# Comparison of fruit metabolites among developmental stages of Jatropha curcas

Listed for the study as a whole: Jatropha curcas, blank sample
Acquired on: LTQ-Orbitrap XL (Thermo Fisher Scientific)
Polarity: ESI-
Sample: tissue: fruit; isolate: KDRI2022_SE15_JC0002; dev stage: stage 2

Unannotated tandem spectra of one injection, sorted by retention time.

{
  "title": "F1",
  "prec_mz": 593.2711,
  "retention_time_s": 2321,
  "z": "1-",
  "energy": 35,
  "peaks": {"413.237": 2,"333.094": 12,"315.028": 100,"277.191": 25,"259.005": 3,"240.981": 59,"223.000": 29}
}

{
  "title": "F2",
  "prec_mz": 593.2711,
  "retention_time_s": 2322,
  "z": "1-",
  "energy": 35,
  "peaks": {"333.177": 11,"315.053": 100,"277.291": 33,"259.054": 3,"241.027": 66,"223.029": 37}
}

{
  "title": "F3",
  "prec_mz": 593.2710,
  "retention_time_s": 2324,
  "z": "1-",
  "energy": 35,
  "peaks": {"333.097": 11,"315.040": 100,"277.312": 30,"259.065": 4,"241.091": 63,"223.010": 36}
}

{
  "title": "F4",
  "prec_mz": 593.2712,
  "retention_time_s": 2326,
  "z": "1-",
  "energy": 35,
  "peaks": {"333.190": 13,"315.025": 100,"277.165": 29,"241.042": 51,"222.981": 32}
}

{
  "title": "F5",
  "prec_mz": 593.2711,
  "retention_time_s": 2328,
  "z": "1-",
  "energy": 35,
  "peaks": {"333.179": 12,"315.086": 100,"277.255": 37,"259.102": 3,"241.014": 75,"223.064": 28}
}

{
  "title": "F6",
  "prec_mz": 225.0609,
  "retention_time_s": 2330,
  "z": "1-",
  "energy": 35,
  "peaks": {"207.158": 5,"178.987": 100}
}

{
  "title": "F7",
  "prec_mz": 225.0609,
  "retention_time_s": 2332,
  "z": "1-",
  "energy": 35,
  "peaks": {"207.149": 4,"179.057": 100}
}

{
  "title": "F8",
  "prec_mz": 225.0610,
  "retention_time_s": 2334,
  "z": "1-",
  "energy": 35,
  "peaks": {"207.093": 8,"179.016": 100}
}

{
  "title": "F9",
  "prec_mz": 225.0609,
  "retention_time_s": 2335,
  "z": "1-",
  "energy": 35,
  "peaks": {"207.060": 9,"178.957": 100}
}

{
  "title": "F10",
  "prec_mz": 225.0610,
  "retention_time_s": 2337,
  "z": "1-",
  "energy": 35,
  "peaks": {"207.151": 7,"179.069": 100}
}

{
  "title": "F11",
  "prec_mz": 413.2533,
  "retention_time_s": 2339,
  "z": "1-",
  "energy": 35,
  "peaks": {"393.341": 8,"366.948": 100,"293.331": 21,"257.257": 2}
}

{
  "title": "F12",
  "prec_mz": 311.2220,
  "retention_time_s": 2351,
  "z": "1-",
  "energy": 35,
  "peaks": {"293.220": 100}
}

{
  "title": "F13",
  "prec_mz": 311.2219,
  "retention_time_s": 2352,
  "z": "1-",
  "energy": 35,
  "peaks": {"293.226": 100}
}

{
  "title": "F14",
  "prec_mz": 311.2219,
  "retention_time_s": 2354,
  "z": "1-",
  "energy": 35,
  "peaks": {"293.198": 100}
}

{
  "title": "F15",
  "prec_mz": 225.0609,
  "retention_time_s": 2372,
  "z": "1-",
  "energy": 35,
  "peaks": {"207.177": 6,"179.058": 100}
}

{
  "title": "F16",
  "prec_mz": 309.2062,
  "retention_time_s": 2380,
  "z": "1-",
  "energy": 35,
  "peaks": {"291.238": 100,"273.310": 6,"247.212": 6}
}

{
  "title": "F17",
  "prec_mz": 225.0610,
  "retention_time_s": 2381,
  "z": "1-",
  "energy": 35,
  "peaks": {"207.088": 5,"178.974": 100}
}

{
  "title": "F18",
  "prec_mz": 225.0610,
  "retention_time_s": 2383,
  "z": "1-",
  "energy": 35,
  "peaks": {"207.219": 6,"179.078": 100}
}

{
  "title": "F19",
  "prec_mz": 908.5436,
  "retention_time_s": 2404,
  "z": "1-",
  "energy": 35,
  "peaks": {"892.661": 73,"864.922": 28,"857.928": 36,"851.307": 34,"831.303": 100,"810.264": 59,"726.433": 52,"409.289": 31}
}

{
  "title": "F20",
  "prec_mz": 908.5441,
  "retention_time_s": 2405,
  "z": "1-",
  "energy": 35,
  "peaks": {"890.054": 81,"864.582": 54,"861.626": 84,"810.800": 94,"711.611": 100,"642.390": 74,"279.193": 54}
}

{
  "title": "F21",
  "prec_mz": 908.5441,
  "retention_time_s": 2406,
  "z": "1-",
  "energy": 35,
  "peaks": {"855.558": 46,"849.319": 41,"823.194": 41,"811.636": 62,"712.001": 100,"709.646": 54,"619.254": 96,"600.502": 96,"579.681": 37,"461.227": 83}
}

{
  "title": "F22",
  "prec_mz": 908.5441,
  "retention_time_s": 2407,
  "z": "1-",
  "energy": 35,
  "peaks": {"890.334": 62,"877.524": 83,"862.607": 58,"805.606": 58,"754.208": 54,"651.187": 62,"600.096": 100,"598.968": 66,"498.604": 66,"481.455": 54}
}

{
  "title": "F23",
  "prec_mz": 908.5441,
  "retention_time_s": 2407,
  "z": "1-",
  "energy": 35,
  "peaks": {"863.022": 47,"849.318": 42,"833.234": 80,"757.174": 70,"726.928": 100,"542.668": 72,"390.392": 89}
}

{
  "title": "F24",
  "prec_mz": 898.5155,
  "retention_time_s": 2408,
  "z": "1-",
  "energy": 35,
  "peaks": {"832.381": 100}
}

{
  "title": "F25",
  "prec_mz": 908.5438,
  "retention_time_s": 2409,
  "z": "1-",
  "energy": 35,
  "peaks": {"890.409": 84,"877.209": 33,"865.695": 100,"761.715": 21,"651.417": 37,"576.172": 26,"550.128": 23}
}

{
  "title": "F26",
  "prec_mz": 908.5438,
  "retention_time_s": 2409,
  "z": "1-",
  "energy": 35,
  "peaks": {"881.640": 68,"863.569": 34,"849.169": 57,"829.367": 100,"786.978": 60,"761.438": 63,"757.606": 37,"553.246": 23,"479.389": 65}
}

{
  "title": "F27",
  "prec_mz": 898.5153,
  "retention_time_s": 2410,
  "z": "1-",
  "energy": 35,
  "peaks": {"832.366": 100}
}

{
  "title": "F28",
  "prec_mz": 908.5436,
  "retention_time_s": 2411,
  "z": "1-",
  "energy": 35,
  "peaks": {"851.774": 62,"850.138": 100,"821.043": 85,"756.364": 58,"602.329": 93,"596.480": 47,"515.067": 42}
}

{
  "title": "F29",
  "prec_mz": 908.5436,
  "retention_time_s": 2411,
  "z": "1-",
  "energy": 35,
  "peaks": {"787.420": 100,"779.665": 30,"745.394": 27,"727.570": 53,"687.617": 46,"613.417": 32,"599.555": 30,"597.761": 27}
}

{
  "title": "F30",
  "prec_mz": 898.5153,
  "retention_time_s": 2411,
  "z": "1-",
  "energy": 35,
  "peaks": {"832.367": 100}
}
